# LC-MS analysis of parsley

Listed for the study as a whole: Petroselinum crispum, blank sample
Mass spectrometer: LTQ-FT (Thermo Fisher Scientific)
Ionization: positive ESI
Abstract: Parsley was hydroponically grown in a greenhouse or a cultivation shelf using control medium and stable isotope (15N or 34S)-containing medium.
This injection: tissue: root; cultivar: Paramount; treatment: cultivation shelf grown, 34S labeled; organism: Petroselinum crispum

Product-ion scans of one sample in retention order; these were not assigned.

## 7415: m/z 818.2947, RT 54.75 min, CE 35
	519.2419 / 3.87
	655.3354 / 3.55
	672.3791 / 12.78
	673.3892 / 20.50
	689.3665 / 8.89
	690.2953 / 26.83
	691.2614 / 18.97
	784.4828 / 4.51
	801.5378 / 33.23
	802.3729 / 100.00

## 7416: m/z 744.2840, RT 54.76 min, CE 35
	417.3156 / 3.16
	494.2805 / 3.13
	579.3586 / 35.42
	580.3147 / 3.65
	597.3177 / 33.52
	615.2302 / 5.56
	633.3001 / 4.02
	651.3563 / 5.94
	669.2862 / 3.75
	708.3264 / 45.97
	709.4081 / 4.16
	726.2245 / 100.00
	727.2851 / 9.19

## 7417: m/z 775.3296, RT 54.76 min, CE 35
	595.3641 / 3.04
	609.2891 / 4.20
	613.2953 / 12.67
	614.3529 / 6.56
	627.3387 / 8.69
	628.3981 / 4.90
	645.3298 / 9.88
	738.2194 / 17.77
	739.3498 / 10.95
	742.3031 / 3.68
	756.2637 / 44.34
	757.3835 / 100.00

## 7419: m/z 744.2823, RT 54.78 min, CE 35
	417.4062 / 3.51
	451.2866 / 3.25
	494.3135 / 3.92
	579.3598 / 42.90
	597.2772 / 34.59
	615.3154 / 5.02
	633.3423 / 4.48
	651.2923 / 7.78
	669.3636 / 3.22
	707.7107 / 6.13
	708.4052 / 48.46
	726.1853 / 100.00

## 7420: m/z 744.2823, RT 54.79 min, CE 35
	417.3312 / 3.58
	494.3024 / 3.91
	579.3404 / 36.55
	597.3400 / 30.79
	615.2265 / 5.45
	633.3730 / 4.24
	651.3808 / 6.32
	669.3853 / 3.35
	708.3107 / 47.80
	726.2499 / 100.00
	727.3546 / 3.22

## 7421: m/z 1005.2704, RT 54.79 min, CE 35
	519.2892 / 16.59
	975.1667 / 100.00
	987.2028 / 10.72

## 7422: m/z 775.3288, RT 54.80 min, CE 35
	595.4302 / 3.63
	609.3301 / 3.23
	613.3228 / 18.44
	614.3856 / 7.62
	627.4310 / 9.31
	628.2593 / 5.13
	645.3575 / 9.23
	646.3328 / 4.85
	738.2579 / 19.19
	739.3770 / 12.77
	742.2911 / 7.13
	743.3126 / 3.49
	756.3042 / 47.56
	757.2599 / 100.00

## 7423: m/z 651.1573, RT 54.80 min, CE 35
	271.1007 / 100.00
	272.0804 / 35.11
	475.1948 / 3.55
	519.1537 / 58.94
	520.2224 / 36.99
	565.1547 / 6.05
	566.2385 / 3.75

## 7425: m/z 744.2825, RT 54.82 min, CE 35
	494.2780 / 3.43
	579.3847 / 39.82
	597.3204 / 32.96
	615.2503 / 5.39
	633.2994 / 3.85
	651.3799 / 6.08
	669.3621 / 3.75
	708.3195 / 49.76
	726.2695 / 100.00

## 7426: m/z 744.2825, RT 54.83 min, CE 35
	579.3364 / 7.04
	580.3502 / 32.84
	581.4119 / 3.95
	597.3382 / 5.99
	598.3238 / 25.90
	599.3254 / 4.16
	616.3832 / 4.27
	634.3081 / 3.57
	652.3570 / 5.09
	709.2865 / 50.20
	710.3949 / 6.53
	727.2380 / 100.00
	728.2794 / 13.65

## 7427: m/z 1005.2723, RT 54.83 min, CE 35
	519.2015 / 14.42
	975.1438 / 100.00
	987.1392 / 9.34

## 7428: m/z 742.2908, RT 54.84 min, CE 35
	399.3194 / 3.80
	417.3155 / 3.71
	449.2763 / 3.58
	474.2838 / 3.25
	492.3274 / 4.39
	577.3893 / 46.46
	595.2668 / 39.33
	613.3923 / 10.39
	631.3259 / 3.97
	649.4166 / 7.54
	667.3814 / 6.71
	706.3128 / 56.20
	724.2267 / 100.00

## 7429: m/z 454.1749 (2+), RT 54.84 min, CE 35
	373.6805 / 9.73
	380.8991 / 10.49
	389.6473 / 7.84
	410.1315 / 4.31
	435.3654 / 6.14
	436.3998 / 13.70
	438.1246 / 100.00
	445.0920 / 3.86

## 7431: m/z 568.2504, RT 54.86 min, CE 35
	388.3182 / 100.00
	550.3405 / 3.69

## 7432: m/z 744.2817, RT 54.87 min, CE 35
	495.2247 / 3.37
	579.3112 / 10.85
	580.3667 / 35.82
	581.4541 / 18.86
	597.4508 / 10.64
	598.3313 / 28.71
	599.3445 / 16.38
	616.3208 / 5.91
	617.3431 / 4.79
	634.3066 / 4.88
	652.3682 / 6.54
	653.3947 / 3.32
	709.3259 / 46.78
	710.3790 / 28.61
	727.2600 / 100.00
	728.3716 / 52.10

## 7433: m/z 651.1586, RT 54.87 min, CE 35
	271.1003 / 100.00
	433.1283 / 4.13
	475.2603 / 3.58
	519.2480 / 65.14
	565.2142 / 5.53

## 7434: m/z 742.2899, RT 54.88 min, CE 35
	399.2856 / 3.12
	417.3770 / 3.65
	492.2453 / 3.58
	577.3083 / 43.24
	595.2690 / 37.65
	613.1972 / 9.87
	631.3817 / 4.68
	649.3241 / 8.20
	667.4057 / 5.50
	706.3271 / 52.20
	724.3444 / 100.00

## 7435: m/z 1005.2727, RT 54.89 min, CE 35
	519.2123 / 15.20
	975.1942 / 100.00
	987.2312 / 11.74

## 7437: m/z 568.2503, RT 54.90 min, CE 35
	388.3100 / 100.00
	550.3818 / 3.80

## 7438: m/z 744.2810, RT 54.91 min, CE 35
	495.3461 / 3.16
	579.4416 / 9.41
	580.3408 / 32.45
	581.3707 / 9.91
	597.3218 / 6.53
	598.3459 / 28.83
	599.3548 / 9.73
	616.3004 / 3.40
	634.3677 / 3.49
	652.3917 / 5.57
	709.3148 / 49.66
	710.3887 / 17.53
	727.2548 / 100.00
	728.3047 / 33.20

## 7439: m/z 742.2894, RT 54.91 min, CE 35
	577.2943 / 43.12
	595.3117 / 42.29
	613.3502 / 10.52
	631.4471 / 3.82
	649.4151 / 7.89
	667.4298 / 6.41
	706.3973 / 49.98
	724.2287 / 100.00

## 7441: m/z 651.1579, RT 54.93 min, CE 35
	271.0355 / 100.00
	433.1592 / 6.21
	475.0912 / 3.07
	519.1389 / 67.04
	565.2006 / 7.10

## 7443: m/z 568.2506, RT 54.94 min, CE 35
	388.3144 / 100.00
	550.4482 / 4.52

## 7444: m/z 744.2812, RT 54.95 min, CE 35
	579.3391 / 8.91
	580.3436 / 32.98
	581.4218 / 14.58
	597.4196 / 7.93
	598.3651 / 25.81
	599.3732 / 14.55
	616.1728 / 4.74
	617.3493 / 3.75
	634.4117 / 3.40
	652.4123 / 4.19
	709.2956 / 43.14
	710.3853 / 23.62
	727.2302 / 100.00
	728.2764 / 45.46

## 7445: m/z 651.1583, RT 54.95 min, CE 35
	271.0679 / 100.00
	433.1660 / 6.62
	519.1520 / 63.43
	565.1791 / 6.12

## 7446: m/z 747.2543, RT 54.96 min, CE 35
	271.1472 / 42.97
	433.1114 / 29.81
	579.2535 / 4.34
	580.3420 / 10.39
	581.3232 / 29.59
	582.3731 / 4.33
	585.2245 / 8.53
	597.2940 / 4.75
	598.3747 / 8.45
	599.3486 / 23.94
	600.3361 / 3.57
	617.2316 / 5.86
	653.4117 / 5.81
	710.2707 / 48.83
	711.4122 / 8.64
	728.2650 / 100.00
	729.3436 / 15.01

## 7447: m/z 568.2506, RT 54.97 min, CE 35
	388.2932 / 100.00
	389.2758 / 22.16
	550.3329 / 3.92
	551.4201 / 3.33

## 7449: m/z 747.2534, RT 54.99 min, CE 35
	271.1555 / 47.61
	433.2101 / 32.86
	579.3414 / 5.55
	580.4797 / 12.79
	581.3469 / 27.39
	582.4294 / 3.17
	585.3207 / 8.81
	598.3269 / 7.62
	599.3323 / 27.95
	617.1303 / 7.09
	635.4704 / 3.02
	653.3228 / 4.60
	671.3395 / 3.65
	710.3005 / 50.29
	711.4211 / 6.42
	728.2189 / 100.00
	729.3768 / 11.63

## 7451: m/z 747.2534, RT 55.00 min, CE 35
	271.0775 / 100.00
	272.1754 / 4.33
	433.0707 / 73.24
	434.0987 / 4.16
	585.2455 / 13.51
	600.3759 / 4.18
	711.2519 / 6.95
	729.2665 / 13.44

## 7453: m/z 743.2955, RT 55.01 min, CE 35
	343.3231 / 3.15
	416.4012 / 5.05
	433.3793 / 3.01
	577.3375 / 28.76
	578.3436 / 8.22
	595.2646 / 41.21
	596.3678 / 13.07
	613.2514 / 23.22
	614.3130 / 11.19
	649.3918 / 4.56
	667.3531 / 7.04
	706.2980 / 37.87
	707.3859 / 12.28
	724.2953 / 100.00
	725.3075 / 27.34
